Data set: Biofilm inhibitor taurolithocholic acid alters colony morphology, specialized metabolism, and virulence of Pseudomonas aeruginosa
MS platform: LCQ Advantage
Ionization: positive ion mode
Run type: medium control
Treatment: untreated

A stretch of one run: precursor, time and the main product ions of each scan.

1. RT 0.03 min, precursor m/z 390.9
148.9[100]  278.6[90]
166.7[48]  260.4[29]
112.5[5]

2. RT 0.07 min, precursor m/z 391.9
278.6[100]  148.9[81]
260.3[59]  166.7[34]
112.5[7]  258.4[4]

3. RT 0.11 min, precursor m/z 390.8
148.8[100]  278.7[65]
166.6[47]  260.5[20]
112.6[7]  259.7[6]

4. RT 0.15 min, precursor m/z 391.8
278.7[100]  148.9[75]
260.3[50]  166.6[31]
112.6[5]

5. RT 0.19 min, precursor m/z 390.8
148.9[100]  278.7[74]
166.6[53]  260.2[18]
112.6[5]  278.1[5]

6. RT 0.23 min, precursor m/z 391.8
278.6[100]  148.9[85]
260.3[47]  166.7[38]
112.4[6]  279.6[4]

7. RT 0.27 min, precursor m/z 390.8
148.9[100]  278.7[67]
166.7[42]  260.4[19]
277.9[5]

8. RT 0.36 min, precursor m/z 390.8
148.9[100]  278.6[96]
166.6[67]  260.3[28]

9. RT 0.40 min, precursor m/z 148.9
148.9[100]  130.7[4]

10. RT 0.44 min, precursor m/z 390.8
148.9[100]  278.6[91]
166.6[59]  260.3[18]
112.5[5]

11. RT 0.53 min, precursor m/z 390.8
148.8[100]  278.7[79]
166.7[45]  260.6[16]
259.9[9]

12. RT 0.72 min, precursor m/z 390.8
148.9[100]  278.7[88]
166.6[45]  260.3[27]
112.5[4]

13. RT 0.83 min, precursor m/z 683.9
428.7[100]  354.9[15]
358.5[11]  683.5[9]
444.8[9]  298.5[8]
354.2[8]  324.6[7]

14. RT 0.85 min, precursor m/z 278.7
204.6[100]  166.5[50]
260.8[32]  148.9[26]
260.1[18]  242.2[17]
232.8[10]  250.0[10]
169.6[6]  186.6[6]
221.8[5]  219.2[5]
279.1[4]  198.5[4]
112.5[4]

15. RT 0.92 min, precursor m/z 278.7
204.6[100]  148.9[48]
166.6[41]  260.5[38]
279.0[18]  221.9[8]
268.1[8]  222.7[7]
243.7[6]  249.8[5]
250.6[5]  134.7[5]

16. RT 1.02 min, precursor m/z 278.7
148.8[100]  278.7[85]
166.8[84]  204.4[72]
180.7[46]  260.7[31]
205.1[26]  231.5[24]
233.1[15]  247.0[14]
259.8[12]  218.7[11]
163.0[9]  136.8[7]
246.1[4]

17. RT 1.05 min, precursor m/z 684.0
428.7[100]  358.5[23]
683.7[14]  354.8[13]
666.8[6]  444.6[5]
266.7[4]  238.2[4]

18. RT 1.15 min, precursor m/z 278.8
204.6[100]  166.5[41]
148.7[36]  278.9[23]
260.9[9]  218.9[7]
203.9[6]  243.9[5]
220.7[4]

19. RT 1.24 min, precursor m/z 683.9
428.7[100]  358.3[31]
354.7[25]  340.8[14]
683.7[13]  224.6[9]
298.5[5]  444.6[4]

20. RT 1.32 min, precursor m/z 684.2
428.7[100]  358.4[27]
354.7[15]  284.6[10]
444.7[6]  666.4[4]

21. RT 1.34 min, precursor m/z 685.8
429.8[100]  428.8[61]
430.8[60]  358.6[16]
359.5[15]  354.8[13]
685.7[8]  360.6[6]
667.6[5]  355.9[5]
357.9[4]

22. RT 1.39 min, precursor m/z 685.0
428.8[100]  429.8[74]
358.1[17]  358.9[17]
354.7[12]  355.8[7]
684.9[7]  284.8[6]
428.2[6]

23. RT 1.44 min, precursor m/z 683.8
428.7[100]  358.5[78]
324.9[20]  354.8[10]
298.7[7]  683.6[6]
357.0[5]  536.0[4]

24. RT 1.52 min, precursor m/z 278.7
204.6[100]  166.6[47]
148.7[33]  260.8[15]
278.8[13]  260.0[12]
243.2[11]  174.5[7]
187.6[6]  222.8[5]
232.8[5]  190.8[5]
219.8[4]

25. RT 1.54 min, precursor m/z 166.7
166.9[100]  148.7[64]
104.9[12]  149.8[9]
120.5[7]  109.0[5]
138.6[4]  134.7[4]
66.6[3]  137.7[3]

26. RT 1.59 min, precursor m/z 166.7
166.9[100]  148.7[93]
138.6[7]  123.6[7]
120.8[7]  124.7[5]
104.6[5]

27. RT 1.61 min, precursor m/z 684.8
428.7[100]  429.8[34]
358.4[15]  354.9[10]
684.8[5]  359.4[4]

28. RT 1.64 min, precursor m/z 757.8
298.3[100]  502.7[60]
428.8[37]  358.4[22]
280.9[16]  414.8[10]
266.7[7]  282.5[6]
284.3[6]  354.6[5]
295.1[4]

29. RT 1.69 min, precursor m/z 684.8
428.7[100]  429.8[32]
358.4[16]  354.8[12]
359.4[9]  444.8[6]
355.9[4]

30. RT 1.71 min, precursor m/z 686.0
430.8[100]  429.8[84]
428.8[82]  358.3[22]
360.5[18]  685.8[16]
355.8[13]  359.5[11]
354.8[9]  356.9[7]
446.7[5]

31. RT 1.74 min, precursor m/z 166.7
166.8[100]  148.8[96]
104.6[12]  106.8[9]
147.7[8]  120.7[6]
123.6[5]

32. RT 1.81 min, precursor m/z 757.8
298.4[100]  502.7[67]
428.7[25]  358.4[19]
282.4[11]  266.7[9]
354.8[9]  265.0[9]
280.8[7]

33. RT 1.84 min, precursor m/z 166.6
148.8[100]  166.8[85]
104.6[19]  149.8[8]
137.6[5]  98.7[5]

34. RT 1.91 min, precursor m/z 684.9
428.8[100]  429.8[40]
358.5[15]  359.5[11]
354.8[8]  666.7[4]
684.9[4]  285.4[4]

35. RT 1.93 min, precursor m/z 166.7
166.8[100]  148.8[81]
149.6[8]  138.8[7]
106.8[7]  123.5[5]
104.7[4]  108.9[4]

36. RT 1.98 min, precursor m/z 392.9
148.8[100]  279.7[77]
261.4[75]  149.9[55]
278.6[40]  260.3[37]
167.6[22]  166.7[13]
280.6[11]  150.9[8]
112.4[7]  259.0[6]
391.2[6]  113.4[6]

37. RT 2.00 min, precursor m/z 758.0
298.4[100]  502.7[76]
428.7[36]  358.3[26]
280.8[21]  266.8[8]
354.7[7]  282.5[6]
344.4[5]  414.7[5]
324.8[5]

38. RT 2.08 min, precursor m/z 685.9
685.9[100]  640.8[13]
429.7[13]  668.2[12]
621.3[9]  573.8[9]
529.8[8]  654.1[5]
575.9[3]

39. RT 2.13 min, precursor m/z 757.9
739.1[100]  597.9[48]
600.6[29]  743.0[25]
440.1[24]  343.0[24]

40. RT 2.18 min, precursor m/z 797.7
779.9[100]  469.7[70]
474.1[61]  587.9[60]
258.1[54]  524.2[25]
502.0[23]  437.0[19]
665.5[17]  741.9[10]

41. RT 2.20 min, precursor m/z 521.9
390.7[100]  409.6[33]
395.7[20]  521.9[10]
297.9[7]  260.3[6]
282.8[6]  505.7[5]
224.7[4]

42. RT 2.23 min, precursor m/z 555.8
556.1[100]  390.6[97]
480.6[52]  344.0[39]
414.0[38]  524.0[37]
535.6[28]  522.6[25]
538.3[24]  536.7[24]
473.5[20]  278.7[19]
472.1[17]  372.8[16]
371.4[16]  493.6[14]
326.9[14]  328.0[11]
294.6[10]  406.4[8]
479.8[7]  246.0[6]

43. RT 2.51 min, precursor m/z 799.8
781.0[100]  482.8[60]
682.2[54]  578.2[38]
455.7[36]  518.5[22]
501.2[18]  543.1[10]

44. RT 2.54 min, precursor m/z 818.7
819.0[100]  687.3[57]
774.0[54]  772.0[46]
443.5[44]  659.2[30]
449.1[29]  567.5[20]
541.7[19]  505.0[14]
641.7[13]  547.1[6]

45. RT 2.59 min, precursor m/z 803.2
413.1[100]  412.4[25]
557.6[9]  566.0[6]
421.0[6]

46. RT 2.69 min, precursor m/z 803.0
683.9[100]  503.8[99]
783.5[73]  413.2[65]
770.3[52]  653.2[52]
430.2[43]  803.3[19]
784.9[14]

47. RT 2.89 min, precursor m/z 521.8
409.6[100]  521.9[56]
395.3[44]  390.7[41]
298.3[35]  446.7[28]
300.4[25]  502.6[24]
269.7[23]  296.7[16]
380.5[13]  505.1[12]
493.1[12]  356.4[11]
299.4[11]  314.6[11]
397.4[10]  283.6[9]
507.0[9]  452.8[7]
489.1[7]  188.6[7]

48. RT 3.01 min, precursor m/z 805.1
412.9[100]  414.0[88]
805.2[15]  719.7[5]

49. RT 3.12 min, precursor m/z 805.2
413.9[100]  413.0[88]
594.4[21]  688.2[14]
592.8[12]  399.7[9]
579.2[6]  675.5[4]

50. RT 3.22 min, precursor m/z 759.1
298.5[100]  502.7[70]
428.8[43]  503.8[40]
299.6[19]  358.4[17]
312.6[16]  429.9[12]
280.9[12]  740.5[11]
757.1[11]  282.5[9]
758.9[8]  266.8[7]
354.8[7]  445.9[7]
281.8[5]

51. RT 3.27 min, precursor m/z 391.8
278.7[100]  148.9[86]
260.3[71]  166.7[32]
278.1[6]  112.5[5]
162.8[5]  259.1[4]

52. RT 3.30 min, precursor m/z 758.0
298.5[100]  502.7[63]
428.7[33]  358.4[23]
266.8[17]  282.5[11]
280.9[10]  297.8[10]
312.5[10]  297.1[10]
354.8[9]  642.3[7]
534.0[7]  356.5[6]
740.3[6]  325.1[5]
342.3[4]  344.4[4]
622.0[4]

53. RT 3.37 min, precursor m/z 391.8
278.6[100]  148.9[65]
260.3[58]  166.6[26]
112.6[4]

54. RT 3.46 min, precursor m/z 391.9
278.6[100]  148.9[60]
260.4[57]  166.6[28]
112.5[7]  279.7[5]

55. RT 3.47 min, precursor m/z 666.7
666.6[100]  597.8[41]
549.0[33]  622.6[28]
576.8[19]  438.7[13]
633.9[11]  620.2[10]

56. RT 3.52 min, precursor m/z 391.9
278.6[100]  148.8[74]
260.4[50]  166.6[24]
259.8[6]  112.4[5]
259.1[4]

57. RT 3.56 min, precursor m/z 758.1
298.5[100]  502.7[72]
428.8[34]  358.4[23]
312.6[16]  757.7[15]
354.7[12]  280.9[11]
266.7[9]  282.4[9]
297.1[5]  460.2[4]

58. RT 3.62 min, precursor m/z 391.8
278.7[100]  148.9[86]
260.3[68]  166.6[32]
112.6[9]  278.0[9]
162.9[6]  258.5[4]

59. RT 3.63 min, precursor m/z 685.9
429.8[100]  430.8[71]
428.8[54]  358.6[25]
360.5[24]  685.9[17]
359.6[16]  667.4[11]
354.6[11]  357.0[6]
355.9[5]

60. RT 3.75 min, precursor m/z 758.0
298.4[100]  502.7[81]
428.8[65]  358.3[23]
266.6[18]  444.7[12]
414.8[11]  354.6[10]
740.4[9]  312.6[7]
282.5[7]  372.5[6]
280.7[5]

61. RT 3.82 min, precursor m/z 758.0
298.5[100]  502.7[62]
428.7[19]  358.3[15]
312.5[11]  266.8[10]
414.8[9]  502.0[9]
354.7[7]  444.9[7]
282.3[6]  255.3[5]
264.9[4]  356.9[4]
296.6[4]

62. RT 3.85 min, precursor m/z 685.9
429.8[100]  430.8[94]
428.8[84]  360.5[18]
359.4[17]  358.4[15]
356.0[11]  685.8[9]
354.9[9]  445.8[8]
667.5[7]  373.4[6]
356.7[5]  238.6[5]

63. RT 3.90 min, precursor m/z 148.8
148.8[100]  134.4[31]
116.6[30]  102.7[3]
130.4[3]  138.2[2]
115.7[2]  72.6[1]
